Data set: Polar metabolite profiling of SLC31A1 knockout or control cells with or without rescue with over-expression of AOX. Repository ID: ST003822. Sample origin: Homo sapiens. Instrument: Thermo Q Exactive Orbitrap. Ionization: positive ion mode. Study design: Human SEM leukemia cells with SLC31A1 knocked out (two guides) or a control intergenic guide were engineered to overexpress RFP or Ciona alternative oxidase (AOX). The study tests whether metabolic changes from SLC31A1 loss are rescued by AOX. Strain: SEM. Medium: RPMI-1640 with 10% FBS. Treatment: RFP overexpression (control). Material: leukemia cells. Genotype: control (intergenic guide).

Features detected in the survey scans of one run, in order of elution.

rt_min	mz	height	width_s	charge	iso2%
0.42	85.076	7.8e4	11	-	-
0.63	85.076	6.0e4	9	-	-
0.87	85.076	3.2e4	7	-	-
0.97	182.190	1.0e5	67	1	-
1.46	884.537	2.6e5	8	-	-
1.46	385.272	1.8e5	9	1	-
1.46	862.550	8.3e4	6	-	-
1.46	387.288	7.7e4	5	-	-
1.49	577.517	2.5e5	11	1	-
1.49	885.541	2.4e5	9	-	-
1.49	886.549	2.3e5	12	-	-
1.49	943.412	2.1e5	6	-	-
1.49	909.541	1.8e5	11	1	-
1.49	339.288	1.6e5	11	-	-
1.49	577.307	1.2e5	9	-	-
1.49	810.522	1.0e5	11	-	-
1.49	928.587	9.0e4	6	-	-
1.49	864.566	8.6e4	11	-	-
1.49	599.502	8.2e4	8	-	-
1.49	863.555	8.1e4	8	-	-
1.49	834.524	7.9e4	6	-	-
1.51	880.582	3.6e5	10	1	-
1.51	901.339	3.5e5	7	1	-
1.51	869.366	2.6e5	9	1	-
1.51	886.398	2.0e5	4	1	-
1.51	930.603	1.9e5	9	1	-
1.51	603.534	1.8e5	12	-	-
1.51	876.552	1.8e5	8	-	-
1.51	721.502	1.7e5	10	-	-
1.51	605.549	1.7e5	13	1	-
1.51	932.618	1.5e5	10	1	-
1.51	100.509	1.5e5	7	-	-
1.51	87.839	1.0e5	6	-	-
1.51	866.580	7.9e4	8	-	-
1.51	100.621	6.9e4	6	-	-
1.53	90.065	3.5e5	6	-	-
1.53	84.284	2.9e5	12	-	-
1.53	882.596	2.7e5	15	1	-
1.53	86.951	2.5e5	6	-	-
1.53	722.506	2.5e5	12	1	-
1.53	520.508	2.0e5	9	-	-
1.53	446.991	1.9e5	7	-	-
1.53	625.514	1.8e5	10	1	-
1.53	691.308	1.8e5	9	-	-
1.53	81.504	1.7e5	15	-	-
1.53	85.393	1.6e5	6	-	-
1.53	878.564	1.3e5	12	-	-
1.53	628.190	1.2e5	9	-	-
1.53	695.352	1.2e5	9	-	-
1.53	637.301	1.1e5	15	-	-
1.53	92.508	1.1e5	12	-	-
1.53	85.170	9.7e4	4	-	-
1.53	610.179	9.4e4	7	-	-
1.56	776.548	3.8e5	12	1	-
1.56	804.547	3.6e5	15	1	-
1.56	87.175	2.9e5	7	-	-
1.56	190.050	2.6e5	15	-	-
1.56	433.329	2.3e5	22	-	-
1.56	684.196	2.2e5	12	1	51
1.56	466.174	2.0e5	10	-	-
1.56	884.607	2.0e5	10	-	-
1.56	702.536	1.9e5	13	-	-
1.56	92.732	1.9e5	12	-	-
1.56	774.535	1.8e5	18	1	-
1.56	279.159	1.8e5	21	-	-
1.56	820.579	1.8e5	15	1	-
1.56	676.295	1.7e5	9	-	-
1.56	870.988	1.7e5	7	-	-
1.56	536.504	1.6e5	6	-	-
1.56	728.553	1.6e5	16	-	-
1.56	502.041	1.5e5	15	-	-
1.56	89.617	1.5e5	7	-	-
1.56	88.288	1.3e5	12	-	-
1.56	371.100	1.3e5	7	-	-
1.56	692.290	1.3e5	9	-	-
1.56	554.173	1.3e5	10	-	-
1.56	758.213	1.2e5	12	-	-
1.56	658.288	1.2e5	9	-	-
1.56	87.734	1.2e5	7	-	-
1.56	818.564	1.1e5	10	-	-
1.56	83.617	1.1e5	22	-	-
1.56	886.623	1.1e5	10	-	-
1.56	80.502	9.9e4	9	-	-
1.56	449.148	9.9e4	10	-	-
1.56	690.501	9.3e4	6	-	-
1.56	113.107	9.1e4	29	-	-
1.56	85.505	8.4e4	12	-	-
1.56	865.570	7.6e4	9	-	-
1.58	822.597	3.8e5	10	1	-
1.58	742.533	3.2e5	15	1	-
1.58	89.953	3.0e5	10	-	-
1.58	716.518	2.9e5	13	1	-
1.58	84.396	2.8e5	9	-	-
1.58	824.610	2.5e5	15	1	-
1.58	470.067	2.1e5	13	-	-
1.58	338.341	2.1e5	12	-	-
1.58	392.253	1.9e5	13	-	-
1.58	738.539	1.9e5	12	-	-
1.58	336.325	1.8e5	13	-	-
1.58	415.210	1.4e5	15	-	-
